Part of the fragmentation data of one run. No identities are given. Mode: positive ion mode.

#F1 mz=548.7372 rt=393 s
- vs > 50 %: 166.125; 175.136; 233.177; 298.350; 367.276
- s 15–50 %: 85.023; 87.041; 99.069; 115.074; 117.086; 125.133; 137.018; 176.143; 187.070; 190.957; 216.955; 235.051; 249.148; 253.147; 262.133; 273.802; 295.104; 305.140; 314.920; 337.812; 349.247; 379.108; 416.970; 426.318; 431.286; 465.161; 467.073; 495.802; 522.201; 541.047; 546.007

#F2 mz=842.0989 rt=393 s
- vs > 50 %: 83.089; 157.103; 302.201; 302.691; 337.115; 447.297; 534.192; 563.376; 621.415; 798.215; 798.585; 813.663
- s 15–50 %: 101.093; 117.088; 175.075; 215.140; 298.309; 324.175; 390.255; 432.737; 469.355; 571.933; 603.543; 622.023; 623.931; 653.366; 656.353; 679.402; 698.225; 756.963; 757.963; 804.763; 828.344; 834.089; 839.594; 840.596

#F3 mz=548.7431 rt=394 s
- vs > 50 %: 137.108; 166.124; 176.146; 193.015; 487.009; 494.004
- s 15–50 %: 117.088; 118.088; 123.116; 145.101; 149.072; 190.072; 195.119; 203.086; 204.153; 235.974; 240.277; 267.024; 267.120; 273.018; 296.328; 297.054; 298.355; 323.166; 332.952; 386.085; 389.269; 399.125; 426.808; 453.751; 469.688; 474.958; 489.315; 494.997; 509.079; 535.049

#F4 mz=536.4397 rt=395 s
- vs > 50 %: 489.805
- s 15–50 %: 159.111; 171.115; 281.296; 285.821; 381.799; 408.782; 426.795; 471.792; 487.813; 490.808
- m 4–15 %: 93.066; 97.057; 123.116; 157.097; 201.165; 267.207; 282.250; 282.282; 295.804; 297.208; 299.305; 318.789; 336.801; 343.241; 346.273; 363.781; 407.132; 427.810; 446.810; 453.791; 471.865; 473.797; 507.786; 508.823; 534.450

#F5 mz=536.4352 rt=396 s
- vs > 50 %: 489.808
- s 15–50 %: 159.115; 269.229; 282.279; 363.784; 381.799; 444.374; 471.798; 487.815; 536.438
- m 4–15 %: 102.063; 135.119; 147.116; 157.101; 185.135; 187.141; 195.120; 209.145; 216.016; 237.162; 239.180; 253.193; 299.313; 301.807; 305.225; 336.807; 426.795; 451.785; 453.784; 467.362; 468.368; 490.812; 505.825; 507.826; 533.376; 533.464

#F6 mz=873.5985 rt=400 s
- vs > 50 %: 873.601
- s 15–50 %: 217.107; 593.280
- m 4–15 %: 223.104; 225.063; 233.094; 233.231; 264.846; 269.091; 285.889; 321.268; 353.220; 355.035; 360.745; 394.234; 417.043; 430.757; 437.214; 438.268; 448.784; 454.839; 469.324; 525.405; 591.374; 594.275; 686.643; 692.990; 708.507; 795.555; 815.088; 835.033; 866.127; 869.769; 871.137; 871.452; 871.556

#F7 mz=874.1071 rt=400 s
- vs > 50 %: 874.108
- m 4–15 %: 81.023; 171.982; 193.113; 302.701; 337.101; 448.302; 523.488; 533.026; 552.805; 585.281; 617.113; 641.022; 647.990; 679.452; 720.076; 737.488; 747.509; 773.044; 870.114; 870.611; 871.103; 871.623
- w ≤ 4 %: 347.876; 369.951; 447.267; 503.282; 571.473; 680.479; 680.960; 706.942; 750.399; 785.364; 813.969; 835.570; 866.830

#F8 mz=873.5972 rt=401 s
- vs > 50 %: 873.593
- s 15–50 %: 871.130; 871.623
- m 4–15 %: 99.085; 115.073; 136.045; 157.116; 244.160; 287.185; 337.099; 357.057; 359.184; 365.148; 383.192; 407.333; 431.131; 447.276; 493.299; 510.822; 518.695; 552.498; 572.399; 593.260; 594.282; 616.040; 621.419; 621.943; 623.415; 665.849; 674.817; 679.102; 742.925; 829.446; 855.004; 855.069; 858.753

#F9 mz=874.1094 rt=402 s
- vs > 50 %: 874.101
- m 4–15 %: 117.079; 175.132; 176.135; 185.113; 204.154; 206.136; 215.148; 217.106; 235.151; 255.157; 273.181; 273.253; 289.271; 306.087; 318.117; 331.231; 345.058; 389.219; 406.658; 419.306; 447.296; 463.263; 491.726; 527.273; 537.491; 563.366; 603.423; 641.961; 679.459; 793.519; 824.994; 870.711; 871.631; 872.139; 872.558

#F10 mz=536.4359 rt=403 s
- vs > 50 %: 489.803
- s 15–50 %: 95.081; 119.081; 133.096; 199.147; 269.226; 277.193; 444.373; 467.366; 471.797; 487.808; 490.813; 536.435
- m 4–15 %: 81.066; 109.094; 123.116; 145.102; 172.121; 177.166; 183.121; 185.128; 187.146; 190.897; 195.113; 211.148; 227.178; 282.286; 318.791; 330.823; 363.787; 375.308; 408.794; 426.324; 426.805; 453.762; 507.815

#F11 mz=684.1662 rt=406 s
- vs > 50 %: 117.089; 175.132
- s 15–50 %: 99.076; 115.072; 137.108; 173.117; 233.176; 291.222
- m 4–15 %: 100.079; 101.095; 108.080; 118.092; 148.083; 158.122; 166.131; 192.977; 193.136; 204.153; 244.170; 260.963; 265.079; 292.225; 332.816; 365.148; 368.275; 407.325; 446.115; 474.003; 484.351; 542.410; 569.288; 637.576; 645.304; 664.628; 681.561; 682.659

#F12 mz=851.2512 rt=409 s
- vs > 50 %: 355.070; 371.100
- s 15–50 %: 285.014; 286.007; 297.080; 299.062; 356.070; 359.027; 360.032; 372.096; 373.103; 445.113; 446.120; 447.115
- m 4–15 %: 99.110; 167.053; 173.112; 175.134; 223.065; 233.176; 253.188; 281.053; 283.056; 291.220; 298.087; 301.060; 301.079; 341.015; 356.104; 357.062; 358.065; 391.814; 429.092; 445.327; 521.144; 817.225

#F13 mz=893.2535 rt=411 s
- vs > 50 %: 355.073; 371.104
- s 15–50 %: 223.069; 297.080; 299.064; 356.069; 357.068; 359.028; 372.100; 373.094; 429.089; 445.120; 446.119; 503.109
- m 4–15 %: 101.094; 117.087; 206.143; 215.145; 233.179; 239.093; 281.053; 285.011; 286.012; 300.063; 302.210; 358.051; 360.033; 361.038; 374.092; 430.086; 431.082; 447.122; 519.147; 817.217; 876.231; 877.239

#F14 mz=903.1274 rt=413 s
- vs > 50 %: 903.119
- s 15–50 %: 900.647
- m 4–15 %: 156.062; 157.078; 185.987; 195.142; 230.134; 238.122; 241.154; 243.898; 305.035; 309.153; 365.135; 442.122; 483.983; 521.197; 551.496; 561.352; 563.376; 621.397; 622.383; 659.583; 664.184; 687.145; 720.220; 796.504; 813.815; 815.990; 819.232; 896.022; 899.648; 900.147; 901.159; 901.216; 901.559; 901.617

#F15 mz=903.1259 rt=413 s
- vs > 50 %: 903.126
- s 15–50 %: 901.612
- m 4–15 %: 101.092; 118.087; 215.148; 233.174; 235.971; 238.921; 373.281; 513.092; 585.401; 621.408; 628.168; 818.015; 824.533; 834.197; 866.288; 900.153; 900.656; 901.148
- w ≤ 4 %: 266.996; 299.049; 337.103; 447.300; 448.287; 623.619; 700.980; 704.049; 737.370; 738.523; 738.914; 784.477; 898.632; 900.096; 900.254; 901.547

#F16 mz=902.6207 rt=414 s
- vs > 50 %: 902.618
- m 4–15 %: 177.002; 215.140; 215.157; 389.274; 563.372; 900.134; 900.665
- w ≤ 4 %: 157.096; 157.132; 223.069; 233.175; 244.170; 311.212; 332.228; 335.184; 349.255; 359.135; 447.266; 447.312; 492.007; 505.326; 535.068; 580.669; 621.400; 622.424; 644.620; 678.070; 679.463; 680.475; 681.450; 774.587; 777.104; 855.086; 859.934; 891.118

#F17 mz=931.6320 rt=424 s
- vs > 50 %: 931.637
- s 15–50 %: 929.156; 929.653
- m 4–15 %: 99.077; 113.055; 115.070; 190.169; 217.104; 339.725; 352.968; 422.050; 425.029; 437.214; 443.854; 468.193; 475.408; 505.341; 505.857; 541.409; 543.024; 552.825; 565.399; 577.542; 581.425; 622.446; 625.076; 701.059; 737.049; 766.792; 773.574; 787.525; 848.542; 862.393; 881.598; 886.869; 911.070

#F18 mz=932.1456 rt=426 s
- vs > 50 %: 932.142
- s 15–50 %: 929.162
- m 4–15 %: 157.118; 175.133; 186.119; 264.182; 271.209; 273.187; 293.284; 381.802; 447.258; 447.298; 505.332; 517.205; 533.871; 558.874; 572.047; 587.455; 607.509; 673.041; 679.484; 795.552; 842.906; 845.169; 846.901; 905.270; 914.004; 920.647; 924.476; 928.086; 928.168; 928.276; 929.667; 929.717; 930.373; 930.603

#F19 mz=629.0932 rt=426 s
- vs > 50 %: 629.095
- m 4–15 %: 157.123; 175.088; 175.130; 176.134; 176.996; 213.786; 232.114; 280.177; 281.192; 283.273; 285.004; 302.205; 320.196; 328.682; 335.193; 349.923; 352.235; 361.193; 370.907; 405.939; 416.239; 419.097; 438.792; 463.235; 537.450; 547.794; 551.048; 575.491; 584.992; 606.464; 625.421; 626.044; 627.106; 627.246; 627.574

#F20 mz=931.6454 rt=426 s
- vs > 50 %: 931.645
- s 15–50 %: 929.653
- m 4–15 %: 101.090; 117.091; 157.121; 186.121; 206.150; 207.035; 235.098; 255.157; 378.178; 382.021; 384.796; 390.246; 419.089; 431.048; 444.062; 563.475; 574.872; 592.920; 621.423; 679.460; 680.464; 772.655; 795.620; 928.682; 929.160; 929.523
- w ≤ 4 %: 302.209; 337.108; 347.139; 506.325; 511.059; 656.013; 747.051; 784.903

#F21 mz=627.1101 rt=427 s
- vs > 50 %: 624.031
- s 15–50 %: 623.030; 625.028
- m 4–15 %: 99.041; 108.079; 117.090; 137.104; 157.125; 171.142; 175.086; 175.138; 183.959; 203.094; 204.153; 213.119; 239.874; 244.164; 265.248; 266.934; 267.177; 271.829; 275.885; 291.218; 320.180; 334.932; 345.066; 359.031; 380.247; 409.741; 447.283; 472.282; 542.006; 563.365; 581.463
- w ≤ 4 %: 254.924; 382.403

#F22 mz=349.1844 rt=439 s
- vs > 50 %: 349.183
- s 15–50 %: 282.888
- m 4–15 %: 95.079; 123.039; 179.144; 190.986; 192.063; 197.117; 245.188; 282.921; 295.681; 306.971; 307.151; 308.928; 325.953; 341.961; 347.161; 347.190

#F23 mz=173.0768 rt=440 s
- vs > 50 %: 173.076
- s 15–50 %: 133.929
- m 4–15 %: 92.900; 96.892; 116.971; 125.098; 130.996; 140.973; 169.951

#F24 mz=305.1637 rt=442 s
- vs > 50 %: 236.889; 280.899; 282.897
- s 15–50 %: 89.019; 122.054; 191.886; 195.899; 200.967; 202.993; 207.091; 207.890; 209.879; 233.864; 234.890; 238.904; 241.875; 251.136; 252.904; 253.902; 254.898; 255.881; 262.891; 268.905; 270.917; 283.888; 293.914; 298.914; 300.900; 303.120; 303.193

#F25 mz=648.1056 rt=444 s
- vs > 50 %: 337.100; 648.108
- s 15–50 %: 108.081; 137.105; 175.132; 293.152; 307.086; 383.256; 418.239; 542.375; 587.549
- m 4–15 %: 137.004; 156.056; 158.974; 170.990; 174.068; 202.061; 205.150; 233.107; 233.895; 249.066; 261.137; 313.132; 328.181; 338.095; 389.245; 417.285; 440.936; 447.306; 489.927; 524.344; 537.256; 546.436; 565.482; 604.949; 646.473

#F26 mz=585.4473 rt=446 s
- vs > 50 %: 585.445
- m 4–15 %: 190.909; 228.058; 236.972; 245.939; 253.263; 255.062; 268.304; 285.957; 298.904; 309.949; 316.328; 331.154; 358.182; 363.196; 369.087; 376.134; 397.026; 399.182; 403.297; 417.787; 431.739; 441.057; 452.784; 474.318; 508.763; 523.709; 530.355; 540.234; 558.021; 559.003; 560.724; 564.584; 577.529; 582.575; 582.729

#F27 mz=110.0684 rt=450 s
- vs > 50 %: 110.067
- m 4–15 %: 86.999; 97.004; 107.008; 108.062

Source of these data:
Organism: Homo sapiens
MS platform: maXis
This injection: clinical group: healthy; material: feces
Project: DrugMetabolism
Keywords: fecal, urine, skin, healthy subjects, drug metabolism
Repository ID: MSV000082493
